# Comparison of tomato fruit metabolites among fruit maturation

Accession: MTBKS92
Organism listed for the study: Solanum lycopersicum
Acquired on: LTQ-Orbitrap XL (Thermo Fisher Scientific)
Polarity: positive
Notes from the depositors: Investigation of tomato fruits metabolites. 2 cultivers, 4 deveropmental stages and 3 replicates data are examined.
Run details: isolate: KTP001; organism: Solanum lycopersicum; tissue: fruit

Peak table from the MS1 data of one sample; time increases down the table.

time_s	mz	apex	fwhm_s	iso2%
19	102.091	1.1e6	21	-
30	158.003	4.5e5	26	-
34	102.091	1.1e6	21	-
36	171.149	3.8e5	16	-
40	110.008	1.4e6	4	-
40	151.034	9.7e5	9	-
40	125.986	4.4e5	8	-
41	110.010	4.8e5	6	-
42	151.035	3.0e7	5	14
44	223.989	1.2e7	5	27
44	125.986	8.1e6	5	-
44	156.014	5.9e6	6	15
44	170.066	5.8e6	6	13
44	111.010	5.5e6	5	3
44	128.019	4.3e6	6	14
44	152.036	3.8e6	6	5
44	239.967	3.3e6	5	12
44	198.940	2.8e6	5	-
44	182.963	2.4e6	5	-
44	129.040	2.3e6	6	14
44	146.165	2.2e6	6	-
44	242.000	2.1e6	5	33
44	265.016	1.9e6	5	23
44	132.998	1.6e6	5	15
44	200.973	1.6e6	5	33
44	171.992	1.1e6	5	-
44	105.003	1.1e6	5	15
44	268.948	1.0e6	5	-
44	243.020	9.2e5	5	28
44	130.965	8.4e5	5	-
44	157.015	8.3e5	6	-
44	184.960	7.0e5	5	-
44	183.963	6.5e5	5	-
44	171.067	6.5e5	6	-
44	216.951	5.5e5	5	-
44	129.020	5.4e5	6	-
44	284.047	5.2e5	5	-
44	312.920	4.9e5	5	-
44	175.045	4.7e5	6	-
44	270.945	4.6e5	5	-
44	123.040	4.2e5	5	-
44	169.046	4.1e5	7	-
44	102.034	4.0e5	6	-
44	102.970	3.7e5	5	-
44	258.998	3.5e5	5	-
45	110.009	4.4e7	5	14
45	114.988	2.3e6	7	15
45	167.013	2.3e6	7	-
45	249.045	3.5e5	6	-
46	130.086	2.6e6	5	-
47	156.077	1.3e6	12	-
47	160.181	6.7e5	10	-
47	203.223	4.9e5	5	-
47	129.139	3.3e5	10	-
49	174.896	1.1e6	4	-
50	222.988	4.4e6	5	-
50	209.957	2.0e6	5	-
50	189.160	1.9e6	5	-
50	223.972	1.9e6	4	-
50	208.973	1.5e6	5	-
50	175.119	1.1e6	4	-
50	148.059	5.2e5	12	-
50	164.074	3.4e5	8	-
50	273.136	3.3e5	5	-
51	185.032	6.1e6	4	8
51	171.017	8.4e5	5	-
51	186.016	7.5e5	5	-
51	168.006	6.3e5	5	-
51	175.144	4.5e5	7	-
52	219.027	2.2e7	5	-
52	221.025	1.6e6	5	-
54	104.071	3.9e7	5	-
54	148.060	2.4e7	5	-
54	104.107	1.4e7	7	-
54	134.045	1.1e6	8	-
54	249.037	9.1e5	7	-
54	160.097	5.6e5	8	-
54	266.123	4.3e5	7	-
54	203.150	3.4e5	4	-
55	147.076	2.1e7	4	1
55	381.079	9.7e6	5	8
55	139.058	1.6e6	4	-
55	116.071	1.3e6	6	-
55	490.177	1.2e6	5	-
55	286.092	5.3e5	4	-
55	161.092	4.0e5	4	-
55	129.066	3.9e5	5	-
55	476.161	3.4e5	16	-
55	351.069	3.4e5	4	-
55	260.053	3.3e5	4	-
56	308.091	5.6e6	5	4
56	134.045	4.0e6	15	26
56	348.070	3.7e6	4	-
56	130.086	3.0e6	5	-
56	102.055	2.9e6	8	16
56	119.016	2.1e6	5	-
56	120.066	1.5e6	6	-
56	133.061	1.5e6	6	-
56	256.082	9.5e5	4	-
56	119.090	7.6e5	5	-
56	124.039	6.6e5	5	-
56	189.123	5.8e5	4	-
56	154.086	5.1e5	4	-
56	131.118	5.1e5	5	-
56	162.076	4.9e5	6	-
56	170.081	4.1e5	4	-
56	137.060	3.8e5	4	-
56	573.106	3.5e5	11	-
56	277.103	3.4e5	5	-
56	386.026	3.4e5	6	-
56	122.027	3.2e5	13	-
56	332.134	3.1e5	5	-
58	230.990	2.6e7	10	7
58	104.071	1.3e7	10	-
58	102.055	2.9e6	19	16
58	133.032	1.3e6	6	-
58	163.060	7.9e5	28	-
58	109.032	5.6e5	10	-
58	423.017	5.0e5	6	-
58	284.099	4.3e5	5	-
58	215.016	3.2e5	15	-
59	148.060	3.1e7	5	1
59	147.076	2.4e7	11	1
59	165.055	1.2e6	6	-
59	116.034	9.7e5	16	-
59	130.052	6.7e5	5	-
59	121.065	5.6e5	6	-
59	136.076	5.6e5	8	-
59	130.053	5.2e5	8	-
59	183.085	3.8e5	6	-
60	268.946	1.4e6	11	-
60	460.973	9.2e5	10	21
62	148.060	3.1e7	12	-
62	132.102	3.0e6	4	-
62	146.081	4.2e5	30	11
64	147.077	1.4e7	6	-
64	104.071	5.8e6	7	-
65	132.102	7.3e6	12	-
67	360.150	4.2e5	13	-
70	148.061	7.2e6	8	-
70	127.039	6.7e5	54	-
70	325.113	4.2e5	23	-
70	226.011	3.6e5	9	-
72	118.086	2.9e6	12	-
72	180.087	4.9e5	15	-
73	177.039	6.0e5	6	-
73	198.097	4.7e5	12	-
75	102.091	8.4e5	22	-
77	308.091	1.2e7	5	4
77	348.070	8.8e6	6	1
77	244.093	9.1e5	5	-
77	189.123	3.3e5	5	-
77	121.122	3.2e5	94	-
78	210.061	1.1e7	7	2
78	193.034	8.3e6	6	1
78	150.058	7.0e6	5	4
78	175.024	6.1e6	6	-
78	132.102	5.3e6	4	-
78	133.032	2.0e6	5	-
78	147.029	1.1e6	5	-
78	104.053	9.9e5	5	-
78	170.081	7.9e5	6	-
78	154.086	7.1e5	6	-
78	157.013	6.3e5	5	-
78	137.060	5.8e5	6	-
78	148.043	5.1e5	5	-
78	123.047	4.9e5	6	-
78	139.003	3.5e5	5	-
79	322.077	1.7e6	5	-
79	259.092	1.4e6	4	-
79	106.069	3.6e5	5	-
83	113.035	1.6e6	4	-
83	245.077	1.1e6	6	-
84	132.102	4.1e7	5	-
84	182.081	1.8e6	5	-
84	102.091	9.9e5	13	-
85	324.129	8.4e5	11	-
88	133.105	4.1e6	10	-
88	188.055	7.3e5	10	12
89	132.102	5.2e7	6	-
89	182.081	1.2e7	8	1
89	165.055	4.1e6	6	-
89	136.076	1.5e6	8	-
89	121.065	6.9e5	4	-
89	277.092	5.1e5	13	-
89	319.150	4.1e5	8	-
89	226.011	3.2e5	8	-
89	170.045	3.2e5	8	-
91	132.102	6.2e7	6	-
91	121.065	2.0e6	4	-
91	138.091	8.6e5	5	-
91	176.092	8.5e5	7	-
94	138.091	1.3e6	6	-
96	136.062	2.2e6	5	-
97	132.102	8.3e6	8	-
99	268.104	3.1e7	9	1
99	136.062	3.8e6	9	-
99	269.101	5.6e5	8	-
101	152.057	6.7e5	5	-
107	160.076	3.8e5	14	-
108	115.039	6.8e5	6	-
109	102.091	1.0e6	19	-
110	284.099	4.9e6	12	3
110	152.057	4.7e6	9	-
110	132.102	1.5e6	22	-
110	148.060	7.3e5	10	-
113	168.088	5.8e5	10	4
113	147.076	5.2e5	36	-
114	277.092	1.4e6	12	2
114	315.048	4.0e5	13	6
116	115.039	1.4e6	12	-
116	148.060	7.6e5	33	-
122	127.039	5.0e5	15	-
125	195.088	3.1e5	102	-
128	102.091	9.6e5	10	-
129	115.039	9.2e5	7	-
131	160.076	1.2e6	8	-
132	102.091	1.1e6	26	-
135	127.039	5.1e5	43	-
136	171.149	3.8e5	78	-
138	132.102	1.1e6	23	-
139	120.081	1.1e6	5	-
143	160.076	3.7e6	15	-
144	177.102	1.6e6	13	-
145	120.081	9.5e6	5	-
146	149.060	8.3e5	5	-
147	121.084	2.3e6	5	-
149	167.090	6.8e6	7	-
150	167.090	7.2e6	7	-
150	121.084	2.5e6	4	-
150	166.078	5.0e5	9	-
152	166.086	8.5e7	9	-
152	149.060	1.3e6	8	-
152	103.054	5.1e5	8	-
152	167.084	3.2e5	12	11
154	120.081	3.4e7	10	-
154	331.165	3.3e5	14	-
155	167.083	3.2e5	9	-
156	120.081	3.1e7	5	-
156	166.089	1.8e6	13	22
158	166.090	8.4e5	8	-
162	102.091	9.0e5	10	-
168	102.091	9.1e5	5	-
172	120.081	1.6e6	7	-
175	166.086	2.7e6	14	-
183	102.091	1.1e6	21	-
189	102.091	9.7e5	8	-
192	380.149	4.1e5	22	6
203	127.039	4.5e5	13	-
212	122.096	6.4e5	8	-
215	127.039	4.8e5	73	-
215	359.104	3.3e5	28	-
217	105.070	7.1e5	11	-
218	122.096	7.7e5	11	-
220	102.091	1.0e6	13	-
223	105.070	5.9e5	16	-
230	102.091	1.1e6	21	-
233	158.003	3.8e5	156	-
249	121.122	3.2e5	72	-
258	102.091	1.1e6	9	-
264	129.055	3.8e5	20	-
264	291.107	3.6e5	23	-
278	102.091	1.2e6	27	-
296	102.091	1.1e6	20	-
298	382.171	4.5e5	23	-
298	220.118	4.1e5	23	-
307	127.039	4.7e5	50	-
307	195.088	3.3e5	135	-
312	102.091	1.1e6	19	-
315	193.134	9.0e5	17	-
329	188.071	3.2e5	5	-
335	206.100	4.7e5	6	-
337	188.071	5.2e6	4	-
341	284.197	5.3e5	41	-
343	102.091	1.0e6	9	-
346	102.091	1.2e6	17	-
347	205.097	1.4e7	16	1
347	188.071	1.3e7	16	1
347	206.101	1.7e6	17	-
347	189.074	1.6e6	17	-
347	146.060	4.4e5	20	-
348	102.091	1.1e6	7	-
348	409.187	4.5e5	15	-
353	205.101	3.3e5	9	-
366	207.149	6.5e5	18	-
366	127.039	3.9e5	16	-
370	102.091	1.1e6	10	-
374	251.139	2.2e6	15	1
374	446.250	3.6e5	19	3
377	394.164	4.8e5	20	4
384	102.091	1.3e6	16	-
391	102.091	1.2e6	7	-
396	102.091	1.2e6	11	-
399	161.107	1.1e6	8	-
401	144.081	2.9e6	6	1
402	102.091	1.1e6	6	-
403	144.081	4.5e6	11	1
403	161.107	1.6e6	10	-
403	127.039	3.2e5	16	-
408	102.091	1.2e6	15	-
408	458.159	3.3e5	16	-
415	265.155	7.1e5	18	-
417	298.097	5.4e5	11	-
422	127.039	3.3e5	404	-
429	102.091	1.2e6	16	-
429	325.092	3.3e5	22	18
433	102.091	1.2e6	15	-
440	102.091	1.2e6	7	-
455	102.091	1.3e6	23	-
455	401.114	3.7e5	20	6
462	416.239	4.8e5	21	4
465	102.091	1.2e6	13	-
470	346.150	4.5e6	17	1
471	165.055	5.1e5	9	-
473	102.091	1.2e6	11	-
473	180.087	3.2e5	19	-
478	165.055	6.2e5	9	-
481	362.145	2.0e6	17	1
491	195.088	3.2e5	103	-
493	102.091	1.3e6	16	-
493	266.162	6.1e5	12	-
493	163.039	3.1e5	12	-
501	325.092	6.3e5	20	10
501	343.102	3.7e5	20	-
503	102.091	1.1e6	10	-
505	362.145	1.8e6	17	2
509	450.197	9.5e5	13	-
525	102.091	1.3e6	7	-
525	265.143	1.1e6	15	-
525	462.233	6.2e5	15	3
525	427.196	5.3e5	15	3
525	445.207	5.0e5	15	-
528	165.055	5.6e5	20	-
530	344.134	4.1e6	18	1
541	293.150	1.1e6	15	1
552	450.197	1.1e6	12	-
552	325.113	3.9e5	14	-
553	102.091	1.3e6	66	-
553	362.181	5.7e5	12	-
553	183.102	4.0e5	14	-
562	325.092	6.4e5	20	8
564	343.102	6.5e5	15	-
566	163.039	4.6e5	16	-
575	265.155	1.1e6	14	-
580	376.160	1.5e6	14	-
586	165.055	5.9e5	17	-
604	163.039	8.7e5	26	-
604	209.117	5.9e5	14	-
607	102.091	1.3e6	9	-
613	582.239	3.6e5	12	4
616	102.091	1.3e6	21	-
616	420.186	1.2e6	12	2
618	626.229	1.2e6	14	5
618	295.102	3.3e5	14	-
619	355.102	2.0e6	19	1
634	102.091	1.3e6	11	-
634	323.160	5.0e5	13	-
637	354.176	5.5e5	13	-
652	102.091	1.4e6	9	-
658	464.213	6.3e5	13	-
661	102.091	1.4e6	18	-
665	102.091	1.3e6	9	-
674	168.654	4.8e5	15	-
674	387.201	4.6e5	13	-
674	177.167	3.8e5	15	-
682	355.102	3.8e5	15	-
682	400.218	3.7e5	13	-
687	227.128	5.2e5	15	-
687	406.207	3.3e5	13	-
691	464.213	7.7e5	11	3
693	684.235	6.7e5	11	6
702	102.091	1.4e6	11	-
709	102.091	1.3e6	13	-
721	102.091	1.4e6	9	-
728	102.091	1.3e6	24	-
740	773.214	4.7e5	11	9
741	219.149	7.1e6	12	1
741	202.123	5.9e5	12	-
743	536.197	1.1e6	14	4
743	307.176	5.1e5	12	-
749	712.230	1.0e6	11	7
750	102.091	1.4e6	30	-
755	102.091	1.3e6	17	-
763	668.240	1.0e6	14	6
764	434.202	7.0e5	11	2
773	158.003	3.2e5	156	-
775	102.091	1.2e6	7	-
794	102.091	1.4e6	22	-
797	102.091	1.4e6	13	-
805	102.091	1.4e6	15	-
812	102.091	1.1e6	9	-
816	102.091	1.5e6	9	-
821	368.155	5.5e5	13	-
823	171.149	3.9e5	531	-
834	102.091	1.5e6	20	-
836	374.144	5.6e5	15	-
847	102.091	1.4e6	11	-
860	682.255	1.0e6	13	7
864	102.091	1.5e6	20	-
869	235.180	2.9e6	735	-
